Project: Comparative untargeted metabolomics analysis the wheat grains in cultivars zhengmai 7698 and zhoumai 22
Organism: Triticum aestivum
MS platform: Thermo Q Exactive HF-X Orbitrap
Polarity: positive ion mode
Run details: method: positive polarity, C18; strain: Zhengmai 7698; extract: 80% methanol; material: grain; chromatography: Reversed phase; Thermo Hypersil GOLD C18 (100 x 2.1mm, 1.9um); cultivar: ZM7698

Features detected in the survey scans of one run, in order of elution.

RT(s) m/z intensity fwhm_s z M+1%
79 124.9999 1.2e7 4 - -
79 247.0580 1.1e7 3 - -
79 291.1298 6.2e6 3 - -
79 132.0657 5.4e6 3 - -
79 358.1752 4.9e6 3 - -
79 236.9926 4.3e6 3 - -
79 623.0988 4.1e6 4 1 25
79 259.1072 3.8e6 4 - -
79 235.0216 3.5e6 3 - -
79 141.0547 3.4e6 5 - -
79 183.0865 1.8e7 4 - -
79 515.2130 1.2e7 3 - -
79 165.0759 1.2e7 5 - -
79 191.0318 1.1e7 3 - -
79 206.0460 9.7e6 3 - -
79 175.0578 8.9e6 3 - -
79 147.0652 7.5e6 5 - -
79 203.0529 7.3e6 6 - -
79 316.1170 6.7e6 3 - -
79 383.0954 5.9e6 3 - -
79 135.0651 5.6e6 7 - -
79 153.0759 5.6e6 8 - -
79 340.0810 5.3e6 4 - -
79 292.1979 3.8e6 3 - -
79 553.1687 3.6e6 2 - -
80 331.1168 9.8e6 2 - -
80 176.1031 6.3e6 7 - -
80 177.0621 3.6e6 5 - -
80 301.1426 1.0e7 3 - -
80 413.1450 7.5e6 2 - -
80 339.0985 6.7e6 2 - -
80 388.0663 3.5e6 2 - -
81 118.4287 1.1e7 2 - -
81 117.7452 9.2e6 2 - -
81 159.0766 7.3e6 3 - -
81 469.3230 1.0e7 1 - -
81 301.1520 9.0e6 3 - -
81 166.0535 4.5e6 5 - -
81 439.1424 2.3e7 2 1 19
81 564.2135 2.2e7 2 1 26
81 221.5143 1.2e7 4 - -
81 549.2137 1.0e7 2 - -
81 506.2079 4.2e6 2 - -
81 492.2675 3.9e6 2 - -
82 489.1146 1.4e7 4 - -
82 236.1625 8.2e6 4 - -
82 270.1007 5.5e6 5 - -
82 195.5996 5.0e6 2 - -
82 814.2813 8.8e6 3 1 36
82 116.0456 4.7e6 3 - -
82 594.2238 1.7e7 3 1 26
82 638.2089 1.1e7 3 - -
82 462.1818 6.2e6 4 - -
82 192.0868 4.3e6 6 - -
82 501.1675 4.2e6 3 - -
82 756.2761 4.0e6 2 - -
83 122.0714 1.9e7 5 - -
83 266.1235 1.3e7 5 - -
83 144.0478 1.1e7 6 - -
83 608.2394 1.1e7 5 1 30
83 248.1131 8.7e6 4 - -
83 624.2346 6.8e6 3 1 41
83 222.0975 4.8e6 6 - -
83 306.2024 4.2e6 4 - -
83 265.1118 2.5e7 6 1 16
83 505.1764 9.4e6 6 - -
83 112.0510 5.7e6 5 - -
83 433.1747 4.1e6 4 - -
83 151.0390 4.0e6 8 - -
83 457.1663 3.5e6 3 - -
84 191.1028 2.6e7 5 1 7
84 475.1769 1.9e7 4 1 16
84 867.2370 1.8e7 3 1 32
84 446.1869 9.3e6 5 - -
84 687.1742 7.5e6 3 - -
84 1047.3005 6.9e6 4 1 35
84 259.0813 6.3e6 6 - -
84 414.1608 6.0e6 4 - -
84 175.1079 4.8e6 6 - -
84 1029.2897 4.8e6 4 - -
84 685.2380 1.4e7 5 - -
84 305.1344 1.2e7 6 - -
84 143.0815 6.0e6 5 - -
84 255.1340 5.7e6 4 - -
84 117.0550 5.5e6 64 - -
84 196.0819 4.8e6 4 - -
84 141.0182 4.2e6 7 - -
84 258.1815 3.9e6 4 - -
85 238.0922 2.6e7 5 1 11
85 649.2189 2.4e7 5 1 33
85 118.1095 2.0e7 3 - -
85 332.1340 1.9e7 6 1 17
85 203.1505 1.6e7 10 - -
85 204.0869 1.3e7 6 - -
85 134.0812 1.3e7 5 - -
85 230.0960 1.3e7 6 1 22
85 620.2397 1.0e7 5 1 26
85 287.0795 1.0e7 5 - -
85 162.0761 9.4e6 8 - -
85 458.1865 9.4e6 4 - -
